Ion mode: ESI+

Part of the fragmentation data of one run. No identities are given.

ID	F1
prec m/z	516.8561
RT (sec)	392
M/Z, int
85.0998, 999
89.0585, 920
99.1188, 407
115.0748, 371
117.0895, 796
133.0869, 416
136.0450, 363
141.1624, 973
144.0744, 301
146.0920, 327
188.1059, 522
233.1753, 389
254.1475, 318
255.1576, 309
297.2464, 327
416.2450, 318
423.3495, 354
479.2449, 380
492.2798, 309
499.3488, 345
514.3753, 371
515.3327, 469

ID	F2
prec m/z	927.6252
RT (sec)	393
M/Z, int
115.0779, 15
117.0929, 12
135.1251, 12
159.1194, 12
227.1284, 14
229.9235, 13
313.2669, 13
327.3095, 11
351.1884, 13
353.1826, 10
486.3295, 10
535.3309, 13
631.4180, 15
681.4318, 25
923.5431, 14
923.6726, 84
924.0167, 19
924.6259, 31
924.6623, 36
925.5814, 24
925.6417, 36
927.6262, 999

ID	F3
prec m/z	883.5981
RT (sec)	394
M/Z, int
99.1154, 6
117.0868, 6
127.1111, 5
141.1594, 7
155.1071, 8
399.2514, 6
440.3068, 7
455.3022, 8
503.3021, 6
584.2649, 7
588.3520, 6
797.4534, 6
863.5694, 6
879.6409, 58
880.4827, 6
880.5284, 8
880.6004, 25
880.6544, 37
881.5029, 15
881.5544, 15
881.6118, 49
883.5969, 999

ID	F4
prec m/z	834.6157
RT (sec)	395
M/Z, int
85.1021, 67
89.0580, 98
101.0972, 27
117.0887, 52
133.0861, 71
134.1024, 25
141.1646, 77
177.1131, 61
184.0733, 62
199.2056, 31
221.1354, 24
435.3335, 29
479.2882, 27
500.3116, 24
503.3058, 34
557.3367, 31
628.3996, 26
817.5856, 40
831.4959, 34
831.5308, 32
832.4957, 54
834.6188, 999

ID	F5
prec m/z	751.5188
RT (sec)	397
M/Z, int
97.0611, 10
117.0744, 8
141.1605, 10
175.1139, 10
184.0758, 14
199.1477, 9
225.0239, 8
227.1381, 11
228.1361, 17
245.1537, 8
333.1309, 8
337.1900, 11
563.3192, 8
563.3541, 11
747.5716, 25
748.4355, 25
748.5703, 22
749.4550, 41
749.5249, 27
749.5573, 17
749.9817, 9
751.5184, 999

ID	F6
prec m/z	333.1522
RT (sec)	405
M/Z, int
95.0827, 126
104.9430, 95
133.0992, 95
145.1063, 87
149.1271, 92
167.9863, 87
175.1468, 84
180.0609, 95
189.1160, 78
192.9950, 81
194.1327, 89
200.0734, 92
205.0854, 100
214.1518, 103
237.0621, 100
265.1147, 78
275.1402, 114
289.2051, 112
317.1765, 103
329.1230, 148
331.1534, 209
333.1513, 999

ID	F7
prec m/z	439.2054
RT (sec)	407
M/Z, int
89.0571, 58
121.1023, 91
123.1161, 111
124.0794, 51
177.1151, 67
201.1681, 52
203.1627, 60
273.0598, 54
279.0806, 66
307.1299, 52
347.1910, 55
389.1461, 62
398.1783, 135
399.1832, 52
414.1820, 108
416.1895, 999
417.1932, 97
419.3358, 66
421.3526, 243
434.2020, 224
437.3074, 84
437.3366, 155

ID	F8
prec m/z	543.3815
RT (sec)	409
M/Z, int
81.0297, 190
99.0797, 106
117.0904, 999
157.1031, 321
175.1329, 359
186.1238, 409
215.1455, 157
227.1256, 134
233.1763, 274
244.1633, 162
291.2203, 88
331.2091, 102
355.2841, 115
389.2472, 113
447.2972, 97
448.3024, 90
505.3398, 131
525.3861, 102
541.3168, 81
541.3447, 93
541.3793, 96
543.3817, 191

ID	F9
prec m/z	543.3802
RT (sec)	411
M/Z, int
81.0294, 283
87.0477, 167
99.0805, 153
108.0860, 157
115.0719, 150
117.0907, 967
157.1029, 338
175.1316, 531
186.1255, 999
204.1583, 107
215.1461, 413
233.1756, 274
244.1668, 128
313.1926, 107
355.2760, 157
389.2517, 278
429.2724, 123
447.2849, 358
487.3238, 123
505.3309, 390
525.3729, 137
541.3668, 199

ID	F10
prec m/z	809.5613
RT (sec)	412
M/Z, int
89.0582, 11
99.1137, 6
141.1679, 8
177.1108, 6
184.0728, 56
281.1995, 7
337.1035, 5
415.2433, 5
805.6086, 49
806.6122, 26
807.5222, 15
807.5750, 7
809.5593, 999

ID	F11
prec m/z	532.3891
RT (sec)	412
M/Z, int
87.0432, 163
89.0573, 88
99.0779, 248
101.0970, 133
108.0846, 999
116.0800, 90
117.0905, 847
118.0934, 79
133.0826, 183
137.1071, 495
157.1256, 132
166.1273, 543
175.1334, 804
176.1347, 79
177.1129, 125
195.1518, 109
204.1539, 290
233.1752, 385
262.1942, 148
291.2204, 160
349.2496, 100
529.3617, 86

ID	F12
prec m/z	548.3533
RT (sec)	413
M/Z, int
83.0841, 30
85.0996, 31
89.0577, 98
133.0850, 78
166.0915, 43
177.1119, 45
186.1239, 75
188.1012, 29
215.1479, 38
232.1332, 40
233.1749, 27
254.1473, 65
286.2177, 29
308.2335, 34
330.2392, 39
439.2511, 58
537.3629, 73
545.3611, 150
545.4020, 304
545.8799, 137
546.3711, 123
548.3547, 999

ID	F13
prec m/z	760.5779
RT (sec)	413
M/Z, int
85.1009, 50
89.0588, 56
97.1019, 35
99.1189, 37
117.0915, 72
133.0858, 54
141.1628, 81
171.1049, 33
175.1358, 33
177.1100, 42
201.1726, 33
221.1406, 35
257.2532, 32
371.2320, 70
395.3610, 33
411.2552, 54
472.7635, 31
743.5441, 31
757.4312, 73
757.4901, 50
758.4218, 46
760.5788, 999

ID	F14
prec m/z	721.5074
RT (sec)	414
M/Z, int
85.1004, 5
184.0733, 19
447.2014, 6
531.3273, 6
703.4731, 6
717.5587, 7
718.4788, 7
718.5645, 16
719.4377, 36
719.5551, 6
721.5079, 999

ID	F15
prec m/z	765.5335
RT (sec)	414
M/Z, int
184.0741, 13
219.1384, 12
229.1365, 11
261.0420, 14
279.1540, 11
295.1553, 11
335.1782, 10
395.3655, 11
426.3287, 11
431.2748, 13
465.2935, 11
531.3170, 10
749.4109, 11
760.8618, 15
761.5361, 17
761.5801, 17
762.4328, 13
762.4683, 14
762.5128, 12
762.5914, 12
763.4704, 43
765.5328, 999

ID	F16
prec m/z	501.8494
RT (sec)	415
M/Z, int
85.0992, 348
89.0579, 772
133.0855, 873
141.1639, 302
144.0772, 412
166.0909, 331
177.1134, 789
188.1042, 749
210.1174, 535
221.1378, 472
232.1311, 446
254.1431, 438
285.2743, 230
377.2127, 294
395.2274, 711
395.7247, 363
465.2974, 210
490.8586, 395
493.3352, 999
493.8352, 602
499.3650, 570
501.8490, 429

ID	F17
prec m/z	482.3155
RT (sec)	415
M/Z, int
83.0853, 19
85.0988, 34
89.0573, 86
102.0674, 22
133.0839, 76
141.1610, 19
144.0772, 47
147.0388, 21
166.0888, 58
177.1128, 35
188.1058, 44
199.1223, 30
210.1160, 32
232.1302, 45
254.1424, 40
373.2144, 72
471.3231, 97
471.8279, 43
479.3065, 109
479.8136, 58
480.3059, 25
482.3142, 999

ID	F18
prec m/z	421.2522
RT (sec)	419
M/Z, int
81.0685, 34
89.0565, 42
138.0328, 64
147.0383, 64
160.0456, 148
160.9880, 64
179.0014, 75
182.0582, 87
182.9525, 103
204.0732, 61
205.0143, 178
226.0830, 91
248.1012, 99
249.0445, 102
257.0958, 49
275.0581, 35
293.0670, 72
319.0904, 34
323.1425, 180
337.0917, 66
381.1192, 44
421.2509, 999

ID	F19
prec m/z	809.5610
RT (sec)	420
M/Z, int
89.0584, 8
184.0721, 17
353.2686, 6
483.3477, 6
767.5349, 7
805.6100, 40
806.6104, 26
807.4984, 6
807.6072, 7
809.5609, 999

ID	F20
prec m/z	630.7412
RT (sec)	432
M/Z, int
89.0574, 535
117.0921, 360
133.0861, 491
144.0760, 324
161.1181, 201
177.1110, 259
186.1230, 203
188.1038, 350
233.1735, 183
244.1716, 187
266.1767, 211
294.8262, 285
322.2393, 205
325.2721, 460
623.4176, 207
624.7300, 195
628.0255, 205
628.4147, 567
628.7490, 259
628.9131, 326
629.0831, 297
630.7405, 999

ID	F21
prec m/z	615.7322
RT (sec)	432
M/Z, int
87.0435, 259
89.0583, 495
108.0831, 195
117.0903, 567
133.0852, 512
137.1047, 246
166.0909, 162
175.1324, 304
177.1110, 312
188.1028, 236
221.1384, 249
233.1745, 218
254.1426, 292
608.7377, 167
610.0507, 242
610.3940, 281
610.7192, 223
612.4142, 999
612.9149, 668
613.4144, 363
614.0802, 181
615.7298, 787

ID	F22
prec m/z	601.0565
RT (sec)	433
M/Z, int
85.0995, 417
89.0580, 970
117.0904, 671
133.0853, 722
144.0746, 269
155.0993, 258
166.0904, 508
175.1335, 334
177.1120, 600
182.0574, 304
186.1262, 346
188.1042, 319
210.1163, 397
215.1448, 253
232.1287, 606
276.1585, 301
344.2534, 262
447.2966, 324
595.7156, 259
598.4951, 539
599.3850, 299
601.0533, 999

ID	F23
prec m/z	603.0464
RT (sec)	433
M/Z, int
89.0589, 130
117.0890, 108
133.0866, 137
144.0779, 85
166.0900, 152
177.1130, 99
186.1239, 165
188.1050, 95
210.1143, 76
215.1430, 79
232.1315, 99
254.1433, 100
276.1602, 62
322.2397, 61
366.2679, 54
595.3802, 77
595.7105, 86
596.0457, 58
600.7032, 63
601.0530, 343
601.3872, 254
603.0422, 999

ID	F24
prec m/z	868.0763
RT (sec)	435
M/Z, int
89.0586, 77
97.1023, 64
133.0824, 116
144.0757, 178
166.0945, 51
184.0740, 49
243.1205, 65
333.1894, 48
377.2165, 48
431.3598, 55
441.3393, 49
461.3573, 48
507.2787, 53
842.4979, 68
843.9970, 48
864.5046, 184
865.0175, 171
865.5080, 104
865.5929, 187
866.0174, 56
866.1014, 227
868.0767, 999

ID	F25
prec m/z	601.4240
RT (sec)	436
M/Z, int
81.0298, 201
99.0784, 164
117.0906, 865
141.1646, 141
157.1047, 356
175.1338, 489
186.1247, 999
215.1459, 617
233.1737, 341
244.1650, 372
262.1960, 143
273.1907, 204
291.2156, 157
302.2049, 202
313.2000, 182
331.2091, 244
389.2512, 381
447.2894, 434
505.3350, 264
563.3769, 240
598.4868, 174
601.4157, 218

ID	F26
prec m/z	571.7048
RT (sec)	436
M/Z, int
89.0575, 763
113.1330, 201
133.0855, 999
144.0756, 511
166.0897, 448
177.1112, 770
188.1043, 362
210.1184, 296
221.1337, 231
250.8082, 275
254.1443, 523
300.2401, 236
322.2451, 252
421.2492, 215
491.2766, 198
566.0237, 413
566.3622, 663
568.3773, 222
569.3889, 324
569.6571, 285
570.0382, 261
571.6998, 621

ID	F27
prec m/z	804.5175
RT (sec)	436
M/Z, int
89.0586, 56
133.0852, 58
144.0768, 23
177.1108, 27
184.0744, 35
221.1400, 19
377.2150, 15
793.5259, 21
800.5659, 22
802.0351, 364
802.5372, 310
804.5150, 999

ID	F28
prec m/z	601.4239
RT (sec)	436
M/Z, int
81.0310, 291
99.0792, 354
101.0935, 156
117.0911, 963
137.1065, 140
157.1036, 441
157.1236, 161
175.1321, 529
186.1248, 999
206.1405, 232
215.1450, 564
233.1774, 414
234.1754, 137
244.1694, 466
273.1839, 344
302.2123, 161
331.2118, 396
389.2518, 260
447.2918, 510
448.2978, 150
505.3342, 402
563.3753, 436

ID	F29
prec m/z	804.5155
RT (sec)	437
M/Z, int
89.0584, 30
133.0858, 29
184.0726, 25
793.5214, 27
794.0220, 34
800.5641, 20
802.0360, 504
802.5384, 505
804.5143, 999

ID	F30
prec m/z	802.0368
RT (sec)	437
M/Z, int
89.0585, 116
133.0850, 161
144.0781, 40
166.0893, 40
177.1134, 160
184.0743, 64
265.1655, 35
283.2598, 39
377.2147, 41
421.2419, 33
457.3148, 36
507.2900, 39
791.0446, 55
793.5281, 47
794.0209, 61
794.5256, 37
798.4645, 69
798.9717, 96
799.4707, 67
799.5560, 363
800.0583, 298
802.0355, 999

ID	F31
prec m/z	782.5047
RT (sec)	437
M/Z, int
89.0584, 53
133.0857, 40
177.1122, 35
221.1412, 19
265.1668, 18
771.5084, 35
772.0090, 22
778.5495, 17
779.5516, 21
780.0236, 404
780.5256, 360
782.5009, 999

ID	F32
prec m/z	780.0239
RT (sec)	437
M/Z, int
89.0591, 215
133.0853, 206
144.0757, 84
161.1205, 31
166.0922, 32
177.1137, 148
221.1384, 41
243.1489, 28
265.1647, 64
309.1893, 31
333.1814, 43
377.2155, 43
421.2430, 28
769.0306, 60
769.5525, 27
770.0269, 32
771.5067, 65
772.0163, 43
777.5433, 248
778.0469, 223
778.4879, 38
780.0229, 999

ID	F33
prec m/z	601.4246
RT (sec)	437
M/Z, int
81.0289, 163
87.0425, 144
99.0791, 302
108.0854, 103
115.0749, 126
117.0910, 742
137.1017, 115
157.1039, 358
175.1327, 400
186.1250, 999
206.1386, 159
215.1463, 644
233.1747, 338
244.1651, 299
273.1876, 214
291.2151, 183
302.2056, 148
331.2115, 160
389.2511, 264
447.2920, 354
505.3310, 228
563.3734, 180

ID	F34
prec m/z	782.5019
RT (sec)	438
M/Z, int
89.0586, 29
133.0869, 41
177.1118, 26
771.5100, 42
772.0093, 27
778.5504, 24
779.5421, 36
780.0233, 486
780.5255, 504
782.5015, 999

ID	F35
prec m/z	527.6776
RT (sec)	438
M/Z, int
85.1001, 251
89.0578, 933
133.0850, 851
144.0790, 851
160.0471, 261
166.0912, 999
177.1118, 811
182.0601, 399
188.1055, 900
205.0172, 577
210.1205, 455
232.1311, 336
243.1510, 346
254.1402, 452
276.1523, 261
310.1785, 257
333.1931, 254
344.2549, 280
377.2106, 244
419.2287, 247
525.2987, 412
525.6429, 287

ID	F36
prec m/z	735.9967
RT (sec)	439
M/Z, int
87.0431, 34
89.0585, 203
117.0908, 38
133.0848, 196
144.0772, 39
177.1137, 147
221.1389, 40
243.1518, 33
254.1449, 30
265.1626, 30
313.3115, 34
333.1909, 28
377.2170, 47
725.0045, 61
725.5056, 57
727.4810, 82
727.9886, 97
728.4865, 60
733.4520, 28
733.5167, 244
734.0196, 166
735.9975, 999

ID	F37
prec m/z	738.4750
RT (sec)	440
M/Z, int
89.0586, 35
133.0856, 40
177.1135, 36
727.4856, 57
727.9863, 48
735.5185, 25
735.9965, 532
736.4990, 419
738.4745, 999

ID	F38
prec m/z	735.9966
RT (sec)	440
M/Z, int
85.0993, 28
89.0589, 114
133.0857, 116
144.0755, 28
166.0936, 24
177.1120, 84
188.1049, 23
221.1410, 46
333.1875, 34
344.2576, 24
377.2157, 36
421.2468, 26
725.0000, 44
725.5095, 41
726.0120, 24
727.4840, 103
727.9844, 81
728.4880, 54
732.4295, 24
733.5203, 216
734.0226, 169
735.9962, 999

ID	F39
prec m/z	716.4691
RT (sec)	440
M/Z, int
89.0587, 79
117.0896, 17
133.0854, 76
144.0778, 17
177.1115, 58
199.1249, 23
221.1394, 49
313.3117, 15
333.1917, 15
357.3367, 19
705.4724, 37
705.9727, 35
713.4486, 25
713.9836, 365
714.4846, 314
716.4609, 999

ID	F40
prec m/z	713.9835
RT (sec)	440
M/Z, int
89.0587, 197
124.0806, 32
133.0865, 213
155.1023, 30
166.0912, 39
177.1122, 134
199.1255, 58
221.1389, 97
243.1519, 46
265.1653, 36
313.3074, 38
333.1908, 33
377.2133, 58
702.9905, 58
703.4979, 58
703.9947, 50
705.4720, 91
705.9703, 120
706.4736, 40
711.5056, 220
712.0031, 145
713.9821, 999

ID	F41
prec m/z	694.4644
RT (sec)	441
M/Z, int
89.0583, 178
117.0911, 48
133.0856, 289
155.0999, 44
177.1122, 184
199.1250, 54
221.1388, 145
243.1532, 85
265.1667, 48
313.3094, 51
357.3388, 57
683.4581, 154
683.9641, 137
684.4603, 49
691.4460, 64
691.4963, 134
691.9697, 999
692.4727, 763

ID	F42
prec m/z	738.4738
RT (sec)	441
M/Z, int
89.0582, 26
117.0890, 20
133.0848, 31
144.0774, 21
333.1922, 23
727.4815, 51
727.9872, 38
735.4653, 79
735.5106, 41
735.9955, 458
736.4966, 404
738.4753, 999

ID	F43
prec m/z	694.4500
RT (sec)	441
M/Z, int
89.0585, 35
133.0862, 37
177.1139, 42
221.1384, 24
683.4577, 65
683.9578, 55
684.4620, 20
691.4992, 25
691.9708, 434
692.4729, 316
694.4490, 999

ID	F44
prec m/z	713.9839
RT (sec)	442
M/Z, int
89.0572, 81
117.0905, 53
133.0858, 161
177.1130, 114
221.1379, 44
254.1455, 42
377.2118, 39
681.4800, 31
688.4042, 122
688.9083, 80
702.9889, 68
703.4954, 55
705.4731, 157
705.9744, 115
706.4760, 52
710.4166, 94
710.9181, 77
711.4179, 61
711.5052, 232
712.0065, 178
712.4299, 45
713.9838, 999

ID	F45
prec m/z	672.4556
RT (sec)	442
M/Z, int
89.0584, 233
97.1016, 47
117.0904, 70
133.0853, 330
144.0771, 53
166.0909, 49
177.1122, 235
199.1244, 53
221.1398, 169
232.1289, 43
243.1547, 94
254.1451, 48
265.1677, 101
309.1943, 46
313.3094, 61
344.2556, 57
357.3426, 48
661.4425, 184
661.9442, 141
662.4444, 66
669.9583, 999
670.4586, 720

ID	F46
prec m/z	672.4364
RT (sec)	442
M/Z, int
89.0580, 47
133.0858, 54
177.1133, 52
221.1385, 29
549.3189, 15
661.4451, 74
661.9457, 54
662.4473, 19
669.4265, 16
669.9570, 376
670.4589, 261
672.4351, 999

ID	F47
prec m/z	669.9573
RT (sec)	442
M/Z, int
85.1002, 28
89.0587, 148
117.0895, 36
133.0863, 169
144.0785, 42
177.1137, 142
184.0733, 55
210.1167, 38
221.1400, 73
232.1307, 27
254.1447, 32
276.1584, 31
377.2155, 28
658.9670, 85
659.4713, 67
661.4417, 205
661.9454, 150
662.4487, 57
666.4401, 51
667.4800, 185
667.9810, 154
669.9571, 999

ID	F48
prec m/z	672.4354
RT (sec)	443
M/Z, int
89.0585, 37
133.0851, 26
177.1131, 25
661.4426, 72
661.9467, 51
662.4442, 22
669.9568, 379
670.4589, 266
672.4349, 999

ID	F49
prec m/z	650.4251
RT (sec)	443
M/Z, int
89.0578, 45
117.0906, 15
133.0855, 51
177.1125, 41
186.1246, 11
199.1277, 18
210.1167, 13
221.1387, 22
232.1311, 11
265.1646, 12
276.1552, 11
313.3120, 11
377.2152, 14
527.3036, 12
639.4313, 59
639.9312, 42
640.4348, 15
647.4112, 19
647.4693, 22
647.9435, 233
648.4460, 192
650.4216, 999

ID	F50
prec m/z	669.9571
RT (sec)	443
M/Z, int
89.0587, 196
133.0854, 172
177.1131, 127
184.0749, 141
188.1062, 46
210.1174, 60
221.1388, 48
276.1566, 56
298.1690, 45
333.1908, 52
377.2123, 53
658.9687, 54
659.4700, 76
661.4418, 218
661.9477, 116
662.4448, 53
666.3890, 92
666.8870, 49
667.3975, 57
667.4788, 157
667.9770, 107
669.9554, 999

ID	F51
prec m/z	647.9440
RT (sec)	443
M/Z, int
85.1008, 46
89.0587, 169
117.0902, 35
133.0855, 205
144.0772, 32
177.1123, 136
221.1396, 62
254.1432, 33
265.1654, 33
276.1568, 45
298.1670, 30
322.2400, 33
366.2706, 42
527.3030, 47
636.9515, 82
637.4577, 61
639.4298, 215
639.9318, 169
640.4343, 65
645.4673, 134
645.9692, 126
647.9436, 999

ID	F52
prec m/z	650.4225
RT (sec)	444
M/Z, int
89.0584, 38
117.0900, 17
133.0855, 37
177.1134, 26
188.1047, 13
210.1167, 15
221.1386, 14
232.1287, 16
254.1448, 13
527.3079, 14
639.4304, 78
639.9313, 52
640.4324, 21
647.4111, 18
647.9432, 310
648.4461, 229
650.4217, 999

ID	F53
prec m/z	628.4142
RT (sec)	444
M/Z, int
89.0580, 58
117.0907, 11
133.0858, 65
144.0778, 17
166.0899, 11
177.1124, 52
188.1045, 11
199.1249, 14
210.1175, 14
221.1384, 31
232.1304, 16
243.1516, 10
344.2518, 10
377.2130, 13
505.2940, 11
617.4183, 53
617.9203, 39
618.4210, 11
625.3967, 13
625.9294, 165
626.4316, 143
628.4083, 999

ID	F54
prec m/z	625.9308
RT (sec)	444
M/Z, int
89.0586, 252
117.0899, 59
133.0856, 368
144.0782, 85
177.1127, 221
221.1378, 109
232.1321, 61
243.1537, 73
254.1418, 92
276.1530, 69
377.2165, 57
505.2923, 67
614.9382, 131
615.4419, 72
617.4178, 252
617.9180, 204
622.0302, 249
623.0316, 485
623.4516, 139
623.9569, 107
624.0312, 94
625.9302, 999

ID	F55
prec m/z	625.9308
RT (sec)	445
M/Z, int
89.0589, 221
133.0854, 272
166.0901, 62
177.1115, 154
188.1032, 52
210.1163, 53
221.1397, 45
313.3114, 59
505.2926, 85
505.7916, 49
541.0054, 51
614.9390, 94
615.4409, 50
617.4178, 287
617.9194, 228
618.4210, 85
622.0289, 270
623.0314, 549
623.4476, 104
623.9557, 110
624.0356, 97
625.9312, 999

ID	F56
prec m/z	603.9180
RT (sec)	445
M/Z, int
85.0993, 84
89.0582, 490
117.0904, 92
133.0855, 525
144.0770, 74
166.0918, 87
177.1135, 375
188.1023, 80
199.1273, 122
210.1178, 79
221.1396, 149
243.1528, 77
265.1671, 121
333.1904, 87
483.2851, 137
592.9271, 140
593.4266, 111
595.4055, 426
595.9078, 331
596.4094, 74
601.4354, 97
603.9167, 999

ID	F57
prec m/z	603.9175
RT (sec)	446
M/Z, int
85.1002, 50
89.0585, 267
133.0856, 270
144.0766, 76
177.1134, 202
188.1042, 58
221.1390, 77
232.1290, 72
254.1427, 63
276.1564, 45
322.2440, 73
366.2695, 63
421.2377, 52
483.2808, 76
592.9285, 64
593.4273, 87
595.4048, 374
595.9069, 304
596.4057, 82
601.4423, 94
601.9399, 75
603.9163, 999

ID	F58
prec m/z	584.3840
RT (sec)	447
M/Z, int
89.0584, 73
133.0856, 62
144.0767, 16
155.0990, 16
166.0907, 22
177.1122, 68
188.1024, 22
199.1262, 20
210.1180, 20
221.1396, 24
232.1309, 26
254.1438, 15
276.1579, 16
461.2670, 27
461.7680, 17
573.3923, 80
573.8932, 71
574.3918, 25
581.3737, 16
581.9049, 136
582.4042, 110
584.3822, 999

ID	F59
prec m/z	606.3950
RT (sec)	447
M/Z, int
89.0587, 25
133.0865, 38
144.0770, 17
166.0913, 15
177.1142, 18
188.1051, 18
210.1182, 17
232.1267, 11
254.1441, 16
276.1567, 20
313.3114, 10
344.2561, 24
377.2162, 11
483.2769, 20
595.4055, 51
595.9035, 44
596.4067, 9
596.9124, 10
603.4030, 9
603.9149, 141
604.4209, 107
606.3959, 999

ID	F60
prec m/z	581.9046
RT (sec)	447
M/Z, int
89.0587, 463
133.0861, 497
144.0780, 89
166.0907, 116
177.1124, 398
188.1037, 191
199.1260, 105
210.1183, 103
221.1383, 130
232.1299, 188
254.1436, 123
276.1552, 93
333.1900, 94
344.2562, 96
461.2641, 208
461.7676, 109
570.9185, 124
571.4167, 120
573.3903, 637
573.8949, 499
574.3907, 112
581.9057, 999
